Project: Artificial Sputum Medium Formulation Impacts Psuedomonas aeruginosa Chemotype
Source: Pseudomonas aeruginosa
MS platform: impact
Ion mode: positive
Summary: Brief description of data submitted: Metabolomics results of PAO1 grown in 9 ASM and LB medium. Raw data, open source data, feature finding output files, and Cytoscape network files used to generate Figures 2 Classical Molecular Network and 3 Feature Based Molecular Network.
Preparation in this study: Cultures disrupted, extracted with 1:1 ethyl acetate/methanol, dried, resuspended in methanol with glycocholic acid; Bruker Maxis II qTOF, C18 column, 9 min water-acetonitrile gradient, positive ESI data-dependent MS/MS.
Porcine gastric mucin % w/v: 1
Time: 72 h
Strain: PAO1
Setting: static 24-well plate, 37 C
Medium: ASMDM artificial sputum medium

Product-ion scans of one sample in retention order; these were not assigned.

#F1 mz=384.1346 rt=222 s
84.080 / 3.38
136.075 / 3.24
211.086 / 57.96
212.088 / 8.76
221.071 / 4.58
223.085 / 100.00
224.091 / 13.31
225.097 / 3.34
351.104 / 3.38
366.125 / 12.43
367.132 / 6.15
369.115 / 5.08
384.135 / 16.04

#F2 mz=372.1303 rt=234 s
112.078 / 4.96
141.101 / 5.58
157.090 / 5.37
181.078 / 9.50
182.082 / 9.40
183.024 / 8.78
196.066 / 5.89
202.108 / 5.89
209.068 / 6.09
210.079 / 81.20
211.086 / 100.00
212.089 / 6.30
252.092 / 7.75
272.939 / 8.58
279.031 / 5.58
301.121 / 5.17
305.048 / 6.30
327.149 / 5.37
339.221 / 6.40
351.263 / 5.47
370.221 / 7.34
372.134 / 57.13

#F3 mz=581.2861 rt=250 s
116.069 / 8.11
127.077 / 5.18
129.100 / 5.44
172.072 / 6.73
187.106 / 5.95
210.077 / 6.82
247.045 / 6.38
310.108 / 29.86
311.106 / 9.14
353.122 / 7.34
420.189 / 5.78
421.180 / 10.61
463.257 / 6.64
466.222 / 7.07
491.256 / 17.52
492.261 / 9.41
517.247 / 6.04
535.243 / 100.00
536.247 / 33.91
537.248 / 6.12
543.907 / 5.35
581.289 / 35.99

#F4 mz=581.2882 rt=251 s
129.101 / 5.02
173.122 / 3.37
212.072 / 4.10
266.086 / 4.16
289.183 / 3.31
299.179 / 4.10
310.108 / 29.00
313.042 / 3.43
366.196 / 3.67
392.191 / 6.24
406.179 / 3.31
418.165 / 4.41
420.185 / 8.51
421.194 / 5.69
489.254 / 4.83
491.253 / 14.62
525.896 / 5.39
535.245 / 100.00
536.251 / 22.28
537.250 / 4.77
544.907 / 3.37
581.286 / 20.75

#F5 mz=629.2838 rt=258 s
197.109 / 6.13
310.108 / 48.27
311.109 / 6.87
312.110 / 9.34
323.186 / 5.77
343.214 / 5.13
352.194 / 6.87
379.179 / 5.68
413.199 / 5.68
420.180 / 10.44
421.181 / 6.77
466.225 / 10.89
537.239 / 7.78
539.257 / 20.61
563.275 / 21.52
565.232 / 5.13
583.243 / 100.00
584.246 / 33.15
585.251 / 4.85
586.249 / 6.41
609.328 / 9.16
629.285 / 62.89

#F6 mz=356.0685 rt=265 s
132.012 / 5.13
153.125 / 6.02
179.059 / 25.78
206.145 / 4.72
207.055 / 100.00
208.059 / 23.84
211.086 / 6.35
219.023 / 83.15
220.022 / 8.46
223.017 / 5.78
237.034 / 42.80
238.037 / 5.94
244.039 / 20.18
253.046 / 27.10
256.964 / 15.54
263.012 / 12.04
272.939 / 6.43
273.057 / 5.37
281.026 / 20.83
295.146 / 5.86
299.029 / 5.53
314.964 / 6.02

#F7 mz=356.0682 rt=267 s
98.975 / 3.81
144.137 / 8.28
179.060 / 23.96
180.063 / 8.98
181.076 / 13.40
207.056 / 100.00
208.058 / 15.72
219.022 / 79.54
220.026 / 11.91
223.017 / 3.99
225.063 / 13.05
237.032 / 45.85
244.038 / 44.78
253.044 / 23.44
255.042 / 22.07
255.087 / 4.64
256.963 / 10.56
262.049 / 4.64
263.011 / 8.98
273.058 / 4.03
281.024 / 6.35
314.964 / 4.29

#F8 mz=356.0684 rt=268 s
141.014 / 8.56
144.136 / 3.85
179.059 / 26.10
181.076 / 7.62
188.071 / 3.15
207.054 / 100.00
208.058 / 10.29
219.022 / 66.65
220.025 / 9.45
223.016 / 3.17
225.065 / 9.91
237.033 / 44.97
244.040 / 31.45
253.044 / 23.72
255.045 / 7.24
256.967 / 7.07
263.012 / 15.39

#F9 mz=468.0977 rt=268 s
207.055 / 18.73
219.021 / 6.14
225.065 / 10.25
237.032 / 6.26
244.038 / 11.44
247.047 / 100.00
248.052 / 4.21
253.043 / 14.15
263.012 / 4.91

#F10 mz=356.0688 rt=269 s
98.972 / 6.21
109.106 / 4.81
150.021 / 5.14
159.028 / 3.81
179.061 / 24.77
180.063 / 6.34
181.076 / 4.94
207.054 / 100.00
208.059 / 12.68
211.080 / 4.14
219.022 / 59.42
220.028 / 12.02
225.065 / 16.28
237.034 / 45.12
238.033 / 5.41
244.038 / 27.71
245.042 / 4.00
253.044 / 20.42
255.041 / 10.55
256.965 / 11.61
263.013 / 12.22
272.937 / 4.81

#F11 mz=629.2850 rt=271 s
195.097 / 4.15
225.063 / 6.12
226.178 / 4.01
241.042 / 4.23
266.077 / 5.32
310.107 / 28.64
311.112 / 8.38
352.116 / 5.25
420.188 / 4.52
471.265 / 5.03
482.331 / 4.59
495.271 / 4.96
539.254 / 19.46
540.266 / 4.15
565.246 / 4.15
583.243 / 100.00
584.246 / 47.17
585.252 / 11.88
585.301 / 4.59
609.316 / 7.73
610.322 / 4.59
629.285 / 48.24

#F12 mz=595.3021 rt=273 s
129.103 / 5.22
159.076 / 3.62
210.082 / 3.62
212.083 / 3.85
309.168 / 3.68
310.105 / 19.93
311.114 / 4.27
350.099 / 7.89
375.213 / 4.15
420.180 / 5.40
421.184 / 3.62
461.278 / 4.86
477.281 / 5.46
480.255 / 4.27
487.251 / 5.93
495.238 / 4.68
505.271 / 9.78
506.272 / 9.01
549.260 / 100.00
550.264 / 26.39
551.272 / 4.68
595.300 / 21.29

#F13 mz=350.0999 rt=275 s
105.008 / 8.52
116.071 / 7.82
120.080 / 10.19
147.116 / 6.84
158.063 / 18.71
183.083 / 7.12
184.072 / 9.92
210.083 / 21.09
211.083 / 9.64
219.068 / 7.12
223.084 / 7.82
223.102 / 20.53
225.083 / 7.40
232.169 / 18.15
236.094 / 10.75
267.088 / 12.43
271.184 / 7.40
279.115 / 12.43
294.163 / 7.12
307.175 / 8.38
334.106 / 9.36
350.100 / 100.00

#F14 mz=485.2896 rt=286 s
158.082 / 10.66
199.148 / 8.70
201.162 / 6.41
209.133 / 13.87
213.163 / 10.79
225.165 / 10.07
227.143 / 23.74
228.145 / 9.48
293.227 / 5.62
304.191 / 7.20
319.243 / 17.72
320.246 / 9.03
337.252 / 55.18
338.252 / 13.73
394.271 / 8.50
412.285 / 100.00
413.265 / 22.11
413.288 / 24.52
430.298 / 13.87
442.264 / 5.69
456.240 / 6.21
470.285 / 9.35

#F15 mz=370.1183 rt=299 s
146.062 / 3.62
162.053 / 24.17
174.055 / 99.22
175.058 / 8.48
181.075 / 7.64
197.071 / 98.10
198.075 / 13.82
209.070 / 100.00
210.073 / 9.39
211.089 / 3.24
352.110 / 21.56
353.112 / 4.80
370.120 / 9.48

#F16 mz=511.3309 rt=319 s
242.153 / 6.37
244.169 / 55.76
245.173 / 10.89
266.150 / 28.83
267.154 / 7.17
268.169 / 100.00
269.171 / 21.08
270.176 / 3.00

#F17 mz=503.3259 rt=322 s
242.154 / 7.62
244.169 / 100.00
245.172 / 17.65
260.164 / 88.28
261.168 / 11.82

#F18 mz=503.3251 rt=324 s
242.153 / 7.24
244.169 / 100.00
245.172 / 19.18
260.163 / 81.35
261.167 / 15.16

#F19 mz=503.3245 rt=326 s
242.153 / 4.17
244.169 / 100.00
245.172 / 16.80
260.164 / 81.45
261.167 / 13.81

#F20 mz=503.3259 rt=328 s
210.080 / 3.20
244.169 / 100.00
245.173 / 18.33
260.164 / 80.18
261.168 / 12.71

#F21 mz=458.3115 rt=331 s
86.059 / 7.95
154.122 / 7.06
172.136 / 12.04
183.139 / 4.98
184.132 / 13.54
186.147 / 13.38
194.153 / 8.48
200.165 / 4.83
210.148 / 4.76
211.152 / 12.12
212.165 / 12.72
213.171 / 4.76
214.179 / 5.80
222.154 / 6.99
240.159 / 20.81
250.181 / 6.69
258.170 / 93.75
259.175 / 28.61
268.191 / 22.45
286.201 / 100.00
287.204 / 9.81
458.312 / 82.52

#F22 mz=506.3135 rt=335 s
112.051 / 4.44
113.097 / 3.52
171.032 / 3.03
182.081 / 3.74
197.071 / 12.26
210.079 / 41.77
211.086 / 10.28
212.094 / 18.68
236.095 / 13.57
245.173 / 5.58
250.110 / 12.78
251.116 / 3.30
277.217 / 6.41
295.229 / 16.04
336.118 / 4.22
370.130 / 2.99
421.214 / 9.40
422.215 / 6.24
449.246 / 7.25
450.237 / 4.97
491.294 / 3.87
506.313 / 100.00

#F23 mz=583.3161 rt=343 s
268.097 / 18.99
269.100 / 5.49
270.184 / 100.00
271.187 / 19.08
314.138 / 3.12

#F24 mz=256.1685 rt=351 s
130.062 / 2.95
132.961 / 3.14
145.050 / 3.43
146.060 / 14.99
147.067 / 3.12
159.068 / 97.17
160.074 / 3.08
168.079 / 8.92
172.075 / 44.65
173.084 / 14.73
174.055 / 7.22
175.062 / 22.56
184.075 / 45.92
185.082 / 27.76
186.055 / 59.91
186.089 / 13.43
188.070 / 8.30
198.093 / 5.61
200.070 / 5.03
202.087 / 3.45
256.169 / 100.00

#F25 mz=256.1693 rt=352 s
146.060 / 11.68
159.068 / 100.00
160.074 / 5.26
168.080 / 4.09
172.076 / 40.65
173.083 / 6.53
174.055 / 6.95
175.063 / 13.82
184.076 / 41.06
185.083 / 31.49
186.055 / 46.97
186.090 / 10.11
188.071 / 6.68
202.087 / 4.18
256.170 / 65.72

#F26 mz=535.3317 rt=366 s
268.169 / 100.00
269.172 / 15.81
270.185 / 26.07

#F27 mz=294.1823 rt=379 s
83.087 / 6.43
130.067 / 8.86
146.058 / 7.43
151.074 / 8.29
153.992 / 6.57
158.056 / 16.86
159.068 / 100.00
160.071 / 13.57
172.076 / 77.44
173.085 / 21.57
178.086 / 7.71
179.143 / 7.14
183.069 / 8.43
184.076 / 62.45
185.082 / 35.57
186.093 / 22.72
198.093 / 25.71
212.106 / 10.43
225.115 / 15.15
230.084 / 6.57
276.161 / 12.14
294.185 / 28.71

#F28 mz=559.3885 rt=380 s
270.184 / 36.77
271.189 / 9.83
272.200 / 97.71
273.204 / 20.39
288.195 / 100.00
289.199 / 18.70
292.167 / 7.82
294.181 / 3.09

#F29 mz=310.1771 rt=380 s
83.048 / 7.35
95.085 / 14.25
107.049 / 5.22
158.061 / 46.46
159.070 / 35.57
165.125 / 6.61
172.075 / 10.71
176.071 / 10.99
184.076 / 58.20
185.084 / 6.61
186.055 / 100.00
187.057 / 14.43
188.072 / 9.96
198.092 / 10.24
200.105 / 6.43
210.089 / 8.29
211.096 / 7.35
212.108 / 9.50
221.090 / 5.40
258.117 / 7.07
293.212 / 15.45
310.173 / 6.15

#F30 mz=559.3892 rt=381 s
270.185 / 30.25
271.190 / 11.13
272.200 / 100.00
273.204 / 15.37
288.196 / 84.38
289.199 / 14.14
292.167 / 40.80
293.171 / 3.27
294.182 / 25.61

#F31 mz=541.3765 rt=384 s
184.074 / 4.51
270.184 / 79.54
271.186 / 13.54
272.199 / 100.00
273.203 / 9.90

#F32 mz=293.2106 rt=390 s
157.049 / 3.49
158.058 / 6.08
159.067 / 100.00
160.076 / 3.44
172.073 / 6.68
183.067 / 5.06
184.076 / 23.73
185.083 / 18.92
186.091 / 5.10
196.077 / 8.46
198.089 / 7.82
199.100 / 3.02
224.111 / 4.29
236.110 / 4.29
293.213 / 8.93

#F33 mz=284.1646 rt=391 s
146.061 / 70.65
147.065 / 11.86
159.067 / 10.64
160.074 / 5.35
172.075 / 6.62
174.056 / 39.33
175.062 / 100.00
176.067 / 12.96
186.055 / 32.28
186.090 / 6.12
188.069 / 13.95
189.079 / 5.68
199.065 / 32.20
200.069 / 19.08
202.092 / 5.35
210.090 / 12.24
212.073 / 6.79
214.086 / 7.17
226.088 / 5.46
227.095 / 10.70
243.136 / 8.33
284.166 / 76.90

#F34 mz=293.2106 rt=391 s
98.974 / 11.45
107.086 / 9.50
120.089 / 10.72
121.068 / 7.18
149.096 / 7.43
158.061 / 15.83
159.067 / 48.36
168.081 / 21.44
172.078 / 17.54
183.070 / 7.06
184.075 / 78.66
185.083 / 100.00
186.091 / 9.99
197.082 / 6.70
198.096 / 9.38
200.108 / 7.06
203.038 / 8.04
210.088 / 6.82
211.102 / 7.79
217.190 / 6.95
238.128 / 7.43
293.211 / 32.03

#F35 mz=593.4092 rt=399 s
185.083 / 5.87
296.200 / 100.00
297.204 / 20.76
298.216 / 69.73
299.219 / 12.04

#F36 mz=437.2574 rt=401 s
69.069 / 3.98
71.087 / 8.70
77.005 / 5.89
85.103 / 4.04
95.088 / 10.01
105.000 / 32.76
124.998 / 4.66
129.055 / 100.00
131.064 / 6.79
147.063 / 7.81
179.038 / 12.06
207.057 / 3.29
218.039 / 3.43
307.015 / 3.49
319.101 / 3.49
320.206 / 5.00
327.223 / 3.36
336.190 / 4.04
345.212 / 4.87
357.273 / 4.39
399.158 / 4.52
433.239 / 4.25

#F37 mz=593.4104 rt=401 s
296.201 / 30.05
297.205 / 7.92
298.216 / 100.00
299.220 / 19.01

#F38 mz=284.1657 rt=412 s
109.102 / 3.30
130.067 / 3.36
146.061 / 25.78
147.068 / 5.57
154.066 / 3.14
159.068 / 4.42
174.055 / 27.73
175.063 / 69.24
176.071 / 5.70
184.075 / 4.42
186.055 / 100.00
187.058 / 5.51
188.073 / 11.76
198.088 / 3.23
199.064 / 19.21
200.070 / 13.39
201.078 / 5.93
202.085 / 11.34
212.072 / 7.56
213.075 / 5.48
227.091 / 3.91
284.163 / 42.33

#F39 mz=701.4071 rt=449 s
169.046 / 1.55
184.073 / 8.87
211.130 / 5.34
315.105 / 26.00
316.108 / 1.78
333.116 / 3.15
357.190 / 2.41
409.292 / 26.12
410.295 / 7.87
411.295 / 0.87
503.246 / 9.69
504.248 / 1.29
531.277 / 1.71
555.349 / 11.19
556.354 / 3.18
701.407 / 100.00

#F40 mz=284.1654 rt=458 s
69.069 / 4.53
109.070 / 6.36
118.064 / 5.40
146.062 / 20.73
147.066 / 5.49
149.134 / 6.10
160.077 / 4.44
162.068 / 4.97
172.073 / 7.23
174.055 / 17.94
175.063 / 88.67
182.056 / 4.79
186.055 / 100.00
188.069 / 25.51
198.095 / 4.97
199.063 / 15.77
200.070 / 17.33
202.085 / 7.93
212.069 / 8.97
226.086 / 13.42
240.272 / 5.14
284.165 / 44.95

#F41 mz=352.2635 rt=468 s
67.053 / 3.65
82.072 / 3.44
100.063 / 3.44
109.098 / 3.65
130.125 / 3.24
136.111 / 4.93
154.122 / 5.74
159.068 / 13.64
172.074 / 22.96
173.084 / 9.66
182.118 / 4.79
184.073 / 11.35
186.089 / 5.94
198.093 / 5.40
229.141 / 3.17
248.096 / 3.58
256.170 / 3.78
264.266 / 4.66
265.269 / 5.33
268.178 / 3.58
350.265 / 3.17
352.264 / 100.00

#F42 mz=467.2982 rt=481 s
123.116 / 4.74
124.995 / 3.34
153.054 / 3.60
156.070 / 3.74
165.087 / 5.14
177.130 / 3.34
183.098 / 17.21
211.135 / 4.27
215.161 / 4.00
279.173 / 3.47
297.164 / 19.21
298.174 / 4.07
307.190 / 30.69
308.190 / 6.00
325.199 / 53.32
326.198 / 3.67
328.178 / 4.00
335.160 / 3.40
335.221 / 5.67
376.398 / 3.34
449.342 / 4.07
467.298 / 100.00

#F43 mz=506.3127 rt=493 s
123.114 / 5.68
182.081 / 13.83
197.072 / 8.76
207.057 / 12.06
209.068 / 10.75
210.078 / 53.76
211.084 / 17.05
212.094 / 20.43
213.097 / 7.99
225.066 / 9.60
226.076 / 8.76
236.095 / 20.67
250.113 / 11.52
251.116 / 5.91
277.215 / 5.76
295.228 / 11.68
449.243 / 12.60
460.304 / 5.91
469.283 / 10.22
487.294 / 20.04
491.289 / 15.28
506.313 / 100.00

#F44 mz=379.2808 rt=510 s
81.070 / 4.06
95.085 / 3.72
121.101 / 3.81
149.134 / 3.38
159.069 / 10.41
171.091 / 4.40
172.071 / 3.64
173.080 / 4.32
182.088 / 3.89
184.070 / 7.36
186.091 / 3.47
207.055 / 3.89
212.112 / 3.98
226.121 / 4.48
232.074 / 12.27
232.107 / 3.98
282.183 / 9.64
285.157 / 3.72
306.130 / 4.14
332.074 / 3.81
374.235 / 4.57
379.281 / 100.00

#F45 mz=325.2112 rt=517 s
79.052 / 23.16
98.985 / 44.73
109.025 / 20.00
120.044 / 25.78
121.016 / 27.37
123.117 / 27.91
157.092 / 26.32
174.995 / 21.06
177.090 / 25.27
180.149 / 23.68
186.221 / 94.73
201.169 / 42.11
219.088 / 33.15
221.080 / 20.53
222.116 / 21.06
243.160 / 27.37
282.280 / 20.00
308.171 / 22.63
323.163 / 26.83
325.209 / 100.00

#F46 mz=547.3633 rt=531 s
121.101 / 2.59
128.071 / 2.34
136.062 / 2.59
152.074 / 2.29
153.132 / 4.42
163.151 / 5.54
203.110 / 2.59
210.074 / 2.84
223.094 / 2.39
232.065 / 2.44
240.087 / 2.49
246.116 / 2.64
260.165 / 7.57
284.111 / 2.44
289.195 / 4.17
291.236 / 2.79
302.218 / 2.54
305.704 / 3.20
394.728 / 2.64
404.257 / 2.79
545.344 / 4.37
547.361 / 100.00

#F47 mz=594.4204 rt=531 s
116.080 / 2.26
123.079 / 1.49
210.079 / 5.05
216.086 / 1.49
305.855 / 1.61
309.333 / 2.51
310.313 / 5.42
312.178 / 3.72
313.201 / 1.67
327.192 / 2.94
327.333 / 1.92
351.228 / 1.92
361.281 / 1.49
384.751 / 1.64
427.713 / 1.49
535.386 / 1.73
567.192 / 1.64
579.394 / 5.58
580.404 / 3.87
592.341 / 1.70
592.412 / 3.10
594.419 / 100.00

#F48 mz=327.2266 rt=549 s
95.087 / 13.70
97.101 / 12.15
102.090 / 14.95
104.095 / 15.88
119.084 / 14.02
123.040 / 14.02
123.077 / 15.27
130.125 / 11.83
135.992 / 12.77
159.120 / 13.70
167.144 / 16.20
168.116 / 12.46
184.206 / 14.64
187.114 / 14.95
221.073 / 13.40
284.293 / 100.00
285.293 / 28.03
291.100 / 13.70
310.181 / 15.57
310.309 / 14.02
327.226 / 55.15

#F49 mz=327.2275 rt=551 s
80.975 / 28.57
123.041 / 19.05
135.116 / 33.32
166.059 / 28.10
176.021 / 24.76
182.090 / 18.10
186.222 / 100.00
187.228 / 30.96
281.170 / 21.43
284.297 / 64.31
285.300 / 63.35
286.302 / 32.38
286.979 / 18.57
327.229 / 98.12

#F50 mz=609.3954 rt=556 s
140.068 / 6.10
157.055 / 5.16
183.099 / 6.17
211.084 / 10.90
225.066 / 5.81
226.069 / 7.97
297.166 / 7.46
307.186 / 10.69
311.299 / 6.67
325.196 / 34.72
353.229 / 5.74
421.257 / 5.02
439.270 / 5.81
449.287 / 33.64
450.298 / 5.60
467.297 / 20.15
468.303 / 5.60
477.315 / 9.25
525.895 / 19.15
527.902 / 4.88
589.406 / 5.09
609.396 / 100.00

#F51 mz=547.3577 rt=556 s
124.046 / 4.20
165.179 / 4.36
183.096 / 3.28
211.093 / 12.01
228.129 / 3.88
233.113 / 24.29
236.090 / 4.09
251.127 / 3.61
263.160 / 9.05
264.165 / 4.25
267.122 / 3.72
307.187 / 23.96
339.286 / 4.15
343.200 / 4.79
375.210 / 7.43
377.188 / 6.95
377.227 / 8.07
378.233 / 6.52
405.259 / 52.34
406.265 / 6.14
545.390 / 3.82
547.360 / 100.00

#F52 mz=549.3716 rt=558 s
62.981 / 2.12
97.064 / 2.88
104.068 / 1.72
125.098 / 1.96
166.095 / 2.06
173.129 / 1.69
211.092 / 2.88
211.130 / 2.49
233.109 / 2.42
264.268 / 10.38
275.108 / 2.32
298.342 / 2.22
321.127 / 2.62
377.266 / 2.32
378.225 / 2.02
378.726 / 1.72
433.251 / 2.19
489.307 / 2.42
511.289 / 6.83
517.117 / 1.99
547.358 / 20.62
549.371 / 100.00

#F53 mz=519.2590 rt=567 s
101.024 / 2.19
127.036 / 1.36
164.117 / 1.24
199.164 / 1.48
210.081 / 2.01
211.141 / 1.27
224.233 / 1.24
235.155 / 1.27
249.110 / 1.42
259.067 / 1.27
260.165 / 11.05
261.170 / 1.33
263.145 / 1.68
335.260 / 1.30
337.109 / 1.27
363.178 / 2.24
433.245 / 1.54
464.300 / 1.24
482.356 / 1.24
500.373 / 1.68
517.375 / 5.85
519.260 / 100.00

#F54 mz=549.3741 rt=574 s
72.043 / 3.25
165.084 / 4.88
175.146 / 3.08
183.062 / 5.49
242.152 / 2.97
257.822 / 3.48
260.167 / 3.25
264.270 / 11.27
265.180 / 5.04
286.180 / 2.97
288.195 / 4.21
298.343 / 7.34
307.178 / 4.54
335.216 / 23.66
336.222 / 8.80
379.242 / 15.03
380.248 / 10.37
407.274 / 16.76
435.269 / 3.98
547.376 / 8.18
547.473 / 3.14
549.374 / 100.00

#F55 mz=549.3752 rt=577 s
193.120 / 1.53
212.134 / 2.47
237.142 / 2.34
260.165 / 1.94
264.273 / 3.65
265.175 / 3.30
288.195 / 1.30
298.347 / 2.28
299.347 / 2.10
307.191 / 7.92
335.220 / 6.64
353.227 / 1.30
361.235 / 3.48
379.244 / 10.72
380.242 / 4.71
389.262 / 2.16
407.275 / 33.18
408.279 / 7.84
409.290 / 1.43
547.380 / 1.41
547.434 / 1.73
549.376 / 100.00

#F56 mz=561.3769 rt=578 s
137.057 / 8.08
181.050 / 10.97
209.077 / 8.80
210.081 / 12.84
236.132 / 8.80
237.176 / 7.65
249.110 / 11.25
280.135 / 11.40
282.152 / 16.46
284.169 / 9.09
286.188 / 15.15
287.185 / 8.23
295.276 / 7.50
302.157 / 10.39
305.134 / 15.30
519.263 / 88.62
520.261 / 35.35
521.245 / 9.81
559.287 / 13.42
559.401 / 15.72
559.519 / 44.31
561.377 / 100.00

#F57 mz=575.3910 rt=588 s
95.085 / 5.25
183.098 / 5.08
233.113 / 18.98
235.134 / 6.38
281.194 / 4.99
335.219 / 16.97
353.204 / 5.51
353.229 / 7.87
377.197 / 4.99
387.245 / 6.56
403.237 / 6.65
405.266 / 7.79
415.283 / 5.77
416.288 / 5.69
419.198 / 4.64
433.294 / 24.67
434.299 / 11.11
519.262 / 17.07
532.260 / 8.75
573.312 / 5.69
573.414 / 4.81
575.391 / 100.00

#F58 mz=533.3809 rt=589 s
153.125 / 1.73
195.100 / 5.88
251.044 / 2.19
258.148 / 2.22
260.167 / 2.11
291.191 / 1.60
307.107 / 3.82
321.125 / 3.79
339.291 / 3.87
340.297 / 2.22
361.191 / 2.09
363.173 / 11.87
377.191 / 2.06
378.189 / 2.19
419.234 / 2.09
421.135 / 2.41
475.265 / 2.09
475.299 / 1.92
495.299 / 2.11
531.353 / 3.41
531.440 / 1.92
533.380 / 100.00

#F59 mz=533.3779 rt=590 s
93.068 / 2.31
139.048 / 2.48
155.103 / 4.18
195.101 / 10.29
201.157 / 2.53
223.090 / 2.31
239.106 / 3.53
251.124 / 5.45
252.130 / 3.57
282.279 / 4.40
307.109 / 10.29
339.285 / 3.14
361.192 / 3.66
363.171 / 17.92
364.175 / 4.66
377.186 / 5.84
417.259 / 4.53
419.231 / 5.88
495.299 / 20.36
496.305 / 3.66
531.439 / 2.66
533.377 / 100.00

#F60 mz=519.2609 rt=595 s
183.067 / 5.79
184.074 / 3.58
197.085 / 3.67
240.137 / 86.23
241.140 / 10.61
260.163 / 14.83
357.197 / 2.88
517.384 / 5.69
519.260 / 100.00

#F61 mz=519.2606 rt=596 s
87.046 / 1.73
121.101 / 1.72
183.068 / 4.14
197.083 / 2.95
207.056 / 2.32
225.065 / 1.57
240.138 / 48.46
241.140 / 8.26
255.116 / 1.65
260.164 / 11.02
363.171 / 3.66
459.383 / 1.53
517.362 / 2.24
519.260 / 100.00

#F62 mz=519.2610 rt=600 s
210.077 / 1.92
232.128 / 3.35
233.138 / 2.41
240.138 / 2.11
242.154 / 2.20
258.148 / 7.82
260.163 / 55.86
261.164 / 5.59
307.109 / 2.24
364.177 / 2.64
517.384 / 3.50
517.470 / 2.01
519.261 / 100.00

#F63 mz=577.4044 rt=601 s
83.085 / 2.80
193.118 / 5.34
217.077 / 2.76
237.144 / 8.14
260.163 / 3.34
286.177 / 4.98
315.206 / 3.69
361.245 / 3.52
363.251 / 15.17
364.258 / 6.63
379.242 / 8.10
380.244 / 4.00
381.262 / 2.89
407.276 / 29.27
408.283 / 8.01
435.307 / 8.28
519.262 / 7.26
520.271 / 3.56
575.376 / 3.47
575.412 / 7.61
575.498 / 7.26
577.405 / 100.00
